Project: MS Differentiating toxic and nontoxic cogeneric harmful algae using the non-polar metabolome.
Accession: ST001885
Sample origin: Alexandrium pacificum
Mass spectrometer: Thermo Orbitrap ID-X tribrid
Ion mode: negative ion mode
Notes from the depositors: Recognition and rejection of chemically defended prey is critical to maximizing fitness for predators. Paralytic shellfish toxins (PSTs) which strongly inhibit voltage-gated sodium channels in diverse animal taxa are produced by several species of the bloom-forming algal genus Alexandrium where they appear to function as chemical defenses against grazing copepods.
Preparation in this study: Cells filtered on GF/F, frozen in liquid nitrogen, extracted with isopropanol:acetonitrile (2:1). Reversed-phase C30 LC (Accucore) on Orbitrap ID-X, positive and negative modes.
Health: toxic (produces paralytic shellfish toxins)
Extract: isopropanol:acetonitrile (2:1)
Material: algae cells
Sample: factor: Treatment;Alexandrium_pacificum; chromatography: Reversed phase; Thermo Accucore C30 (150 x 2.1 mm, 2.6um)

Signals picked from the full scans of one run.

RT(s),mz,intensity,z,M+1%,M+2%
185,678.495,2.0e5,-,-,-
185,805.466,2.0e5,-,-,-
185,715.456,2.0e5,-,-,-
185,691.470,1.5e5,-,-,-
185,499.321,1.5e5,-,-,-
185,355.019,1.3e5,-,-,-
185,156.981,1.3e5,-,-,-
186,623.525,4.2e5,-,-,-
186,159.975,3.8e5,-,-,-
186,816.481,3.5e5,1,47,-
186,231.932,2.9e5,-,-,-
186,672.497,2.8e5,1,55,-
186,679.588,2.7e5,-,-,-
186,612.430,1.7e5,-,-,-
186,702.472,1.6e5,-,-,-
186,929.473,1.6e5,-,-,-
186,1688.095,1.5e5,-,-,-
186,619.436,1.5e5,-,-,-
186,283.265,3.4e5,-,-,-
186,855.595,3.2e5,1,53,-
186,1543.056,2.9e5,1,108,42
186,384.189,2.9e5,-,-,-
186,760.454,2.2e5,-,-,-
186,791.511,2.1e5,1,62,-
186,625.541,1.9e5,-,-,-
186,729.516,1.6e5,-,-,-
187,788.486,3.7e5,-,-,-
187,1673.100,3.4e5,1,86,48
187,1253.773,3.1e5,1,71,-
187,896.517,2.7e5,-,-,-
187,796.504,2.0e5,1,79,-
187,795.506,1.6e5,-,-,-
187,953.494,1.5e5,-,-,-
187,423.007,1.3e5,-,-,-
188,641.463,1.3e5,-,-,-
188,662.446,6.4e5,-,-,-
188,703.456,3.8e5,1,41,-
188,840.501,2.4e5,-,-,-
188,744.459,1.7e5,-,-,-
188,843.449,1.4e5,-,-,-
188,767.641,1.3e5,-,-,-
189,939.530,8.7e5,1,60,19
189,574.414,6.9e5,1,32,-
189,663.448,4.7e5,1,31,-
189,669.452,3.9e5,1,50,-
189,840.568,3.2e5,-,-,-
189,471.400,2.8e5,-,-,-
189,763.389,2.3e5,-,-,-
189,593.405,8.9e5,1,41,21
189,1559.981,8.4e5,1,110,59
189,813.483,6.9e5,1,55,-
189,729.472,6.6e5,1,51,29
189,549.490,5.7e5,1,39,-
189,168.836,3.4e5,-,-,-
189,1055.596,3.2e5,1,65,-
189,1031.595,2.5e5,1,87,-
189,791.501,2.1e5,-,-,-
189,455.353,1.7e5,-,-,-
189,591.535,1.7e5,-,-,-
189,592.502,1.5e5,-,-,-
189,695.619,1.3e5,-,-,-
190,170.833,4.2e5,-,-,-
190,693.567,4.1e5,1,49,-
190,677.572,3.0e5,-,-,-
190,696.542,2.1e5,-,-,-
190,796.462,1.6e5,-,-,-
190,743.558,1.3e5,-,-,-
190,508.446,1.3e5,-,-,-
190,397.369,8.2e5,1,25,-
190,651.557,8.1e5,-,-,-
190,831.455,7.8e5,1,40,-
190,1527.943,6.5e5,1,81,42
190,664.479,6.1e5,1,50,-
190,641.478,5.3e5,1,54,-
190,197.808,5.2e5,-,-,-
190,665.572,4.8e5,1,48,-
190,411.384,4.7e5,1,39,-
190,741.495,4.4e5,1,42,-
190,649.541,4.1e5,-,-,-
190,480.451,3.7e5,-,-,-
190,950.529,3.7e5,1,85,-
190,673.468,3.2e5,1,49,-
190,566.487,3.1e5,-,-,-
190,663.557,3.0e5,-,-,-
190,695.583,2.8e5,-,-,-
190,765.625,2.5e5,1,44,-
190,622.549,2.4e5,-,-,-
190,765.588,2.3e5,-,-,-
190,661.577,1.8e5,-,-,-
190,1082.547,1.8e5,1,80,-
190,728.459,1.7e5,-,-,-
190,1583.980,1.7e5,1,118,-
190,777.625,1.6e5,-,-,-
190,692.591,1.6e5,-,-,-
190,553.520,1.5e5,-,-,-
190,541.370,1.5e5,-,-,-
190,579.462,1.5e5,-,-,-
190,710.602,1.5e5,-,-,-
190,724.581,1.4e5,-,-,-
190,681.514,1.4e5,-,-,-
